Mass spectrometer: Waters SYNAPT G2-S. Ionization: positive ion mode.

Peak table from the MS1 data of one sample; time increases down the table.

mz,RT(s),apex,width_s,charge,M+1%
201.887,825,1.4e3,36,-,-
124.956,825,1.3e3,43,-,-
303.883,825,1.2e3,24,-,-
307.860,825,1.1e3,31,-,-
145.930,825,1.0e3,28,-,-
234.862,825,8.9e2,24,-,-
309.937,825,8.7e2,16,-,-
392.814,825,8.6e2,36,-,-
102.013,825,7.3e2,55,-,-
197.910,825,6.9e2,23,-,-
218.867,825,6.2e2,39,-,-
219.898,825,5.8e2,31,-,-
453.782,825,4.8e2,23,-,-
260.862,825,4.7e2,31,-,-
246.862,825,4.7e2,28,-,-
127.979,825,4.2e2,39,-,-
322.888,825,3.8e2,28,-,-
156.966,825,3.4e2,36,-,-
185.927,825,3.3e2,28,-,-
110.962,825,3.2e2,28,-,-
173.869,825,3.0e2,28,-,-
177.958,825,2.6e2,39,-,-
234.942,825,2.5e2,32,-,-
226.393,825,2.2e2,44,-,-
234.883,825,1.7e2,20,-,-
275.887,830,1.3e3,36,-,-
411.754,830,7.9e2,24,-,-
149.907,830,6.5e2,44,-,-
222.959,830,5.5e2,63,-,-
276.885,830,4.4e2,44,-,-
173.930,830,4.2e2,39,-,-
273.892,830,3.4e2,31,-,-
238.937,830,3.3e2,16,-,-
128.951,830,2.4e2,31,-,-
129.980,830,2.2e2,28,-,-
192.930,833,6.1e2,24,-,-
453.788,833,4.2e2,24,-,-
367.830,833,3.1e2,36,-,-
142.931,833,2.8e2,39,-,-
210.939,833,2.5e2,51,-,-
116.927,833,2.1e2,55,-,-
143.958,833,2.0e2,67,-,-
183.957,833,1.9e2,32,-,-
181.933,838,1.4e3,67,-,-
227.884,838,4.4e2,60,-,-
246.894,838,3.4e2,71,-,-
153.911,838,2.6e2,36,-,-
224.908,838,2.6e2,20,-,-
178.910,838,2.4e2,23,-,-
207.987,838,2.0e2,20,-,-
135.945,838,1.8e2,63,-,-
256.887,838,1.4e2,20,-,-
219.928,841,5.4e2,44,-,-
169.933,841,4.6e2,63,-,-
114.956,841,2.0e2,28,-,-
194.928,844,3.2e2,51,-,-
177.967,844,1.9e2,28,-,-
297.880,844,1.6e2,28,-,-
304.883,844,1.1e2,36,-,-
169.906,849,2.2e2,44,-,-
287.922,849,2.0e2,15,-,-
197.902,852,3.8e2,39,-,-
389.815,852,2.4e2,44,-,-
321.885,852,1.9e2,40,-,-
232.986,857,2.0e2,40,-,-
274.887,857,2.0e2,42,-,-
221.162,857,1.8e2,28,-,-
288.918,857,1.7e2,21,-,-
194.956,857,1.4e2,31,-,-
125.071,857,1.2e2,19,-,-
191.931,861,3.9e2,24,-,-
251.908,861,3.3e2,42,-,-
303.072,861,2.7e2,28,-,-
251.898,861,2.2e2,31,-,-
367.822,861,2.1e2,32,-,-
326.863,861,1.3e2,23,-,-
243.898,865,1.8e2,27,-,-
211.929,869,2.4e2,36,-,-
233.915,869,1.0e2,32,-,-
101.987,885,9.2e1,36,-,-
